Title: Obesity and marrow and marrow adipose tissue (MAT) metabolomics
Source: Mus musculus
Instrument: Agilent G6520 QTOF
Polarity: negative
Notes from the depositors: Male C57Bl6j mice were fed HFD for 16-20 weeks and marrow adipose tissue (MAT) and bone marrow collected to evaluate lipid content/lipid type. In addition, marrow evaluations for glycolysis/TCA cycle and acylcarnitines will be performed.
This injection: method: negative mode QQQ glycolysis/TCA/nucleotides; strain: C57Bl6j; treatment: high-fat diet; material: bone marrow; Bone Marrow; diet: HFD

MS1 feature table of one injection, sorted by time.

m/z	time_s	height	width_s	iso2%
472.774	615	1.4e3	69	-
288.899	616	3.0e3	8	-
129.022	616	1.4e3	21	-
542.811	616	1.3e3	9	-
486.818	616	1.3e3	14	-
99.008	617	4.6e3	42	-
228.991	617	3.9e3	23	-
510.773	617	3.1e3	159	-
112.988	617	2.3e3	19	-
606.796	617	1.5e3	8	-
586.704	617	1.5e3	24	-
522.856	617	1.5e3	20	-
470.849	617	1.4e3	6	-
550.787	617	1.3e3	7	-
325.042	618	5.5e3	14	-
87.009	618	3.4e3	16	-
528.739	618	3.2e3	118	-
410.823	619	5.6e3	187	-
108.020	619	5.5e3	23	-
470.779	619	3.6e3	95	-
255.013	619	3.1e3	18	-
290.926	619	1.6e3	13	-
512.776	619	1.2e3	12	-
210.984	620	2.6e3	18	-
230.972	620	2.0e3	23	-
468.857	620	1.9e3	39	-
213.000	620	1.9e3	22	-
248.895	621	4.3e3	176	-
628.811	621	1.4e3	6	-
191.019	621	1.4e3	27	-
582.819	621	1.3e3	9	-
263.010	622	1.7e3	17	-
580.801	622	1.4e3	14	-
508.844	622	1.4e3	8	-
306.937	624	1.8e3	13	-
568.734	625	2.2e3	74	-
468.782	626	4.2e3	159	-
664.755	626	1.8e3	9	-
500.820	626	1.7e3	20	-
770.706	626	1.5e3	49	-
874.674	626	1.4e3	58	-
470.857	626	1.4e3	10	-
998.607	627	1.4e3	48	-
404.882	627	1.3e3	36	-
550.784	628	1.3e3	13	-
494.821	629	1.5e3	57	-
484.811	629	1.4e3	42	-
304.035	630	4.6e3	17	-
362.896	630	1.2e3	22	-
846.637	632	1.5e3	42	-
308.100	633	3.3e3	19	-
828.669	633	1.4e3	50	-
606.781	633	1.3e3	34	-
512.770	633	1.3e3	27	-
486.807	633	1.2e3	27	-
632.709	635	1.7e3	44	-
672.723	635	1.3e3	13	-
508.777	636	3.1e3	154	-
460.803	636	2.2e3	30	-
305.022	636	2.0e3	30	-
508.847	636	1.5e3	18	-
664.743	637	1.8e3	54	-
168.991	637	1.4e3	41	-
624.744	638	2.3e3	53	-
428.855	638	1.7e3	12	-
670.759	638	1.7e3	43	-
768.710	639	1.9e3	57	-
570.731	639	1.4e3	61	-
882.685	639	1.4e3	48	-
195.053	640	2.5e3	20	-
674.701	640	1.6e3	25	-
472.773	640	1.3e3	18	-
306.855	641	4.5e3	183	-
788.670	641	2.1e3	31	-
362.892	641	1.2e3	67	-
516.853	642	1.7e3	8	-
263.008	643	1.6e3	26	-
256.237	644	3.7e3	422	-
730.706	644	2.2e3	40	-
836.669	644	1.9e3	49	-
446.817	644	1.5e3	80	-
432.184	644	1.2e3	21	-
288.891	645	3.1e3	59	-
402.882	645	1.7e3	14	-
530.735	645	1.6e3	100	-
738.674	645	1.5e3	30	-
522.725	645	1.3e3	30	-
844.643	645	1.2e3	27	-
122.968	646	5.6e3	131	-
662.746	646	2.6e3	36	-
482.729	646	1.3e3	50	-
362.817	647	3.5e3	161	-
722.702	647	1.9e3	53	-
131.045	647	1.5e3	63	-
424.769	647	1.5e3	80	-
402.810	648	3.5e3	156	-
364.814	648	3.1e3	166	-
778.696	648	1.3e3	49	-
404.807	649	3.2e3	159	-
826.673	649	1.5e3	31	-
